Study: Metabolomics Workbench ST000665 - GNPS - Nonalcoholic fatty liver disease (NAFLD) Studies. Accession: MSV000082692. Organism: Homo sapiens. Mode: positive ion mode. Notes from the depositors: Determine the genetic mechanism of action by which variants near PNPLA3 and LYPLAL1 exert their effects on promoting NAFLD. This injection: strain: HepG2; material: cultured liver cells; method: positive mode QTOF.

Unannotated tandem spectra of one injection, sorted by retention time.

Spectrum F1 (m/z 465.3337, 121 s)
above 33% of base peak: [59.0624, 465.3351]
8-33%: [345.2089]
below 8%: [195.0379, 289.7897, 304.2083, 319.1938, 405.1414, 405.1660, 405.1972, 405.3483, 407.2105, 436.0994]

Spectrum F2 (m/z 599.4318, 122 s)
above 33% of base peak: [319.1942, 599.4338]
8-33%: [337.2034]
below 8%: [282.2786, 300.2905, 331.1925]

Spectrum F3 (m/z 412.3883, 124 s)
above 33% of base peak: [59.0624, 100.1124, 217.0170, 218.0210, 412.3868]
8-33%: [292.2204, 311.1869, 352.2182, 377.2600]
below 8%: [149.0221, 150.0242, 292.9991, 293.1783, 352.3218, 354.3406, 359.2801, 377.3499, 395.2822]

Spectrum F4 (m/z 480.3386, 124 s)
above 33% of base peak: [339.2897, 462.2946]
8-33%: [223.0629, 281.0510, 308.2953]
below 8%: [207.0327, 297.0829, 355.0712, 371.1035, 419.2558, 463.1312]

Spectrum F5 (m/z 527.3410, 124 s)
above 33% of base peak: [122.0717, 527.3404]
8-33%: [406.2807]
below 8%: [126.0381, 259.0730, 282.2825, 300.2844, 327.1989, 328.2038, 342.3063, 386.2736, 423.1763, 441.1990, 467.1662, 483.2255, 484.2446, 510.3607, 510.4043]

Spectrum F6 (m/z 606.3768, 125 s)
above 33% of base peak: [465.3218, 548.3739, 606.3677]
8-33%: [184.0740, 325.2133, 339.2892, 465.3595, 486.2476]
below 8%: [217.0161, 218.0199, 282.2784, 326.2169, 366.3091, 412.0514, 447.3491, 530.3602, 546.3422, 588.3579]

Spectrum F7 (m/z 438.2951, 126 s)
above 33% of base peak: [319.1943, 438.2976]
8-33%: [239.1490, 266.2862, 284.2960, 378.2317, 420.2828, 421.3489]
below 8%: [59.0627, 89.0585, 155.0221, 320.2054, 337.2019, 364.2632, 385.3479, 395.2559, 420.3065, 421.2708]

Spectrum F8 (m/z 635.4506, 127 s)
above 33% of base peak: [307.1949, 575.4314, 635.4520]
8-33%: [293.1803, 325.2067, 367.2173]
below 8%: [184.0717, 311.1908, 319.1959, 532.3469]

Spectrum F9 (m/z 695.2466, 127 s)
above 33% of base peak: [427.0112, 635.4595, 695.2476]
8-33%: [293.1804, 427.2425, 445.0220, 575.4343]
below 8%: [184.0711, 232.9860, 307.1891, 324.9035, 367.2140, 427.0783, 501.2333, 529.8262, 529.8467, 580.5430, 637.4378]

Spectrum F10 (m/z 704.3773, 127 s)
above 33% of base peak: [510.3555]
8-33%: [184.0723]
below 8%: [492.3453]

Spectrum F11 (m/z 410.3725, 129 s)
above 33% of base peak: [59.0624, 149.0226, 410.3735]
8-33%: [167.0332, 393.2269]
below 8%: [57.0730, 71.0881, 100.1130, 113.1322, 115.0776, 261.1461, 279.1520, 309.2300, 351.2460, 369.2089, 375.2495, 393.2576, 393.3266]

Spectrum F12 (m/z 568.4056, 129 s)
above 33% of base peak: [374.3017, 510.3543]
8-33%: [184.0732, 492.3432, 568.4099]
below 8%: [104.1078]
